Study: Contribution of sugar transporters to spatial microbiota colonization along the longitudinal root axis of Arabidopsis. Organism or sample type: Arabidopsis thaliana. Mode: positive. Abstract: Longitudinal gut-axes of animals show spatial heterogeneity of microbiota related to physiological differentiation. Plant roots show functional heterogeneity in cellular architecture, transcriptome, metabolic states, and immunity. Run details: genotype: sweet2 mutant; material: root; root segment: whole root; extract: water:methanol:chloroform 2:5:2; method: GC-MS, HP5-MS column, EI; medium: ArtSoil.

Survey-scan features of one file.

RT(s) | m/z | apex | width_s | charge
1197 | 217.1 | 1.3e6 | 2 | 1
1197 | 73.1 | 1.0e6 | 2 | 1
1197 | 147.1 | 5.8e5 | 2 | 1
1197 | 271.1 | 5.0e5 | 2 | 1
1197 | 169.0 | 4.1e5 | 2 | 1
1197 | 103.0 | 3.1e5 | 2 | 1
1197 | 243.1 | 2.8e5 | 2 | 1
1197 | 129.0 | 2.7e5 | 2 | 1
1197 | 319.2 | 2.4e5 | 2 | -
1197 | 191.1 | 2.0e5 | 2 | 1
1197 | 204.1 | 1.2e5 | 2 | -
1197 | 205.1 | 1.1e5 | 2 | 1
1197 | 230.1 | 1.1e5 | 2 | -
1197 | 189.1 | 9.7e4 | 2 | 1
1197 | 229.1 | 8.0e4 | 2 | -
1197 | 257.1 | 7.5e4 | 2 | 1
1197 | 133.0 | 7.5e4 | 2 | 1
1197 | 117.0 | 7.1e4 | 2 | 1
1197 | 231.1 | 7.0e4 | 2 | -
1197 | 157.1 | 6.6e4 | 2 | 1
1197 | 143.0 | 5.0e4 | 2 | 1
1197 | 203.1 | 4.4e4 | 2 | -
1197 | 321.1 | 4.4e4 | 2 | 1
1197 | 155.1 | 4.3e4 | 2 | -
1197 | 345.1 | 3.8e4 | 2 | 1
1197 | 291.1 | 3.8e4 | 2 | -
1197 | 215.1 | 3.6e4 | 2 | -
1197 | 247.1 | 2.8e4 | 2 | 1
1197 | 232.1 | 2.3e4 | 2 | -
1197 | 241.1 | 2.2e4 | 2 | -
1197 | 69.0 | 2.2e4 | 2 | -
1198 | 361.2 | 4.0e6 | 2 | 1
1198 | 437.2 | 6.4e5 | 2 | 1
1198 | 451.3 | 2.8e5 | 2 | 1
1198 | 221.1 | 1.2e5 | 2 | 1
1198 | 331.2 | 1.2e5 | 2 | 1
1198 | 320.2 | 9.4e4 | 2 | -
1198 | 281.0 | 7.1e4 | 2 | 1
1198 | 305.1 | 4.7e4 | 2 | -
1198 | 259.1 | 4.4e4 | 2 | 1
1198 | 295.1 | 3.1e4 | 2 | 1
1198 | 450.3 | 3.0e4 | 2 | -
1198 | 347.1 | 2.8e4 | 2 | 1
1198 | 306.1 | 2.4e4 | 2 | -
1198 | 233.1 | 2.3e4 | 2 | -
1198 | 293.1 | 2.2e4 | 2 | 1
1198 | 355.1 | 1.1e5 | 2 | 1
1198 | 429.1 | 7.8e4 | 2 | 1
1198 | 431.1 | 2.6e4 | 2 | 1
1198 | 341.0 | 2.2e4 | 2 | 1
1206 | 239.2 | 2.6e4 | 2 | 1
1207 | 204.1 | 2.7e4 | 2 | 1
1234 | 185.1 | 5.4e4 | 2 | 1
1235 | 361.2 | 2.9e4 | 2 | 1
1240 | 204.1 | 4.1e4 | 2 | 1
1240 | 361.2 | 3.0e4 | 2 | 1
1240 | 217.1 | 2.5e4 | 2 | -
1244 | 73.0 | 7.3e4 | 2 | 1
1244 | 221.1 | 7.5e4 | 2 | 1
1244 | 355.1 | 7.5e4 | 2 | 1
1244 | 281.0 | 6.7e4 | 2 | 1
1244 | 429.1 | 5.7e4 | 2 | 1
1244 | 295.1 | 2.3e4 | 2 | 1
1267 | 267.2 | 2.5e4 | 2 | 1
1272 | 267.2 | 2.9e4 | 3 | 1
1273 | 148.0 | 2.8e4 | 3 | -
1284 | 204.1 | 1.1e5 | 2 | 1
1284 | 73.1 | 7.2e4 | 2 | -
1284 | 239.1 | 5.6e4 | 2 | 1
1284 | 217.1 | 4.7e4 | 2 | -
1288 | 221.1 | 6.8e4 | 2 | 1
1288 | 355.1 | 6.5e4 | 2 | 1
1288 | 281.0 | 6.4e4 | 2 | 1
1288 | 295.1 | 2.2e4 | 2 | 1
1288 | 429.1 | 4.6e4 | 2 | 1
1296 | 204.1 | 9.2e4 | 2 | 1
1297 | 217.1 | 4.5e4 | 3 | -
1297 | 191.0 | 3.9e4 | 2 | 1
1317 | 73.1 | 2.0e5 | 2 | 1
1317 | 324.2 | 1.8e5 | 2 | 1
1317 | 361.2 | 1.5e5 | 2 | 1
1317 | 217.1 | 1.4e5 | 2 | 1
1317 | 169.0 | 5.3e4 | 1 | 1
1317 | 129.0 | 5.1e4 | 2 | 1
1317 | 271.1 | 4.8e4 | 1 | 1
1317 | 103.0 | 4.7e4 | 2 | 1
1317 | 243.1 | 4.6e4 | 1 | 1
1317 | 450.3 | 3.4e4 | 1 | 1
1317 | 205.1 | 2.6e4 | 2 | -
1317 | 309.1 | 2.1e4 | 2 | 1
1319 | 129.0 | 2.2e4 | 2 | -
1319 | 204.1 | 3.2e5 | 2 | 1
1319 | 191.1 | 6.5e4 | 2 | 1
1329 | 73.1 | 7.5e4 | 3 | -
1329 | 221.1 | 6.4e4 | 2 | 1
1329 | 281.0 | 6.0e4 | 3 | 1
1329 | 355.1 | 6.6e4 | 2 | 1
1329 | 429.1 | 4.4e4 | 2 | 1
1329 | 295.1 | 2.2e4 | 2 | 1
1365 | 217.1 | 3.2e4 | 3 | -
1372 | 221.1 | 3.5e4 | 2 | 1
1372 | 355.1 | 3.2e4 | 2 | 1
1373 | 429.1 | 2.3e4 | 2 | 1
1383 | 297.1 | 2.2e4 | 2 | 1
1399 | 129.0 | 3.1e4 | 2 | -
1399 | 343.3 | 2.4e4 | 2 | 1
1399 | 382.4 | 2.4e4 | 2 | 1
1411 | 83.1 | 4.6e4 | 2 | 1
1411 | 129.0 | 3.0e4 | 2 | -
1411 | 255.2 | 2.7e4 | 2 | 1
1411 | 394.4 | 2.2e4 | 2 | 1
1420 | 393.2 | 2.4e4 | 2 | 1
1420 | 73.1 | 5.3e4 | 4 | -
1420 | 217.1 | 2.9e4 | 3 | -
1422 | 221.1 | 2.7e4 | 3 | 1
1422 | 355.1 | 2.3e4 | 3 | 1
1435 | 161.1 | 4.8e4 | 2 | -
1435 | 93.1 | 3.5e4 | 2 | -
1435 | 85.1 | 3.4e4 | 2 | 1
1435 | 173.1 | 2.8e4 | 2 | -
1435 | 129.1 | 2.0e5 | 2 | 1
1435 | 396.4 | 2.0e5 | 2 | 1
1435 | 357.4 | 1.9e5 | 2 | 1
1435 | 381.4 | 8.0e4 | 2 | 1
1435 | 486.5 | 8.0e4 | 2 | 1
1435 | 73.1 | 7.2e4 | 3 | 1
1435 | 121.1 | 6.9e4 | 2 | -
1435 | 145.1 | 6.9e4 | 2 | -
1435 | 95.1 | 6.8e4 | 2 | -
1435 | 75.0 | 6.2e4 | 3 | -
1435 | 107.1 | 6.1e4 | 2 | -
1435 | 119.1 | 5.5e4 | 2 | -
1435 | 255.2 | 5.5e4 | 2 | 1
1435 | 133.1 | 5.4e4 | 3 | -
1435 | 81.1 | 5.3e4 | 2 | 1
1435 | 159.1 | 4.8e4 | 2 | -
1435 | 105.1 | 4.5e4 | 2 | -
1435 | 109.1 | 4.5e4 | 2 | -
1435 | 135.1 | 4.1e4 | 2 | -
1435 | 160.1 | 3.9e4 | 2 | -
1435 | 163.1 | 3.8e4 | 2 | 1
1435 | 149.1 | 3.5e4 | 3 | 1
1435 | 71.1 | 3.5e4 | 2 | 1
1435 | 143.1 | 3.4e4 | 2 | -
1435 | 69.1 | 3.3e4 | 2 | 1
1435 | 120.1 | 3.3e4 | 2 | -
1435 | 213.2 | 3.2e4 | 2 | -
1435 | 79.1 | 3.1e4 | 3 | -
1435 | 217.1 | 3.0e4 | 3 | 1
1435 | 91.0 | 2.8e4 | 2 | -
1435 | 97.1 | 2.6e4 | 2 | 1
1435 | 111.1 | 2.5e4 | 2 | 1
1435 | 148.1 | 2.4e4 | 3 | -
1435 | 123.1 | 2.4e4 | 2 | 1
1435 | 203.2 | 2.3e4 | 2 | -
1435 | 83.1 | 2.2e4 | 2 | -
1435 | 146.1 | 2.1e4 | 2 | -
1435 | 356.4 | 5.1e4 | 2 | -
1435 | 275.3 | 3.9e4 | 2 | 1
1435 | 471.4 | 2.5e4 | 2 | 1
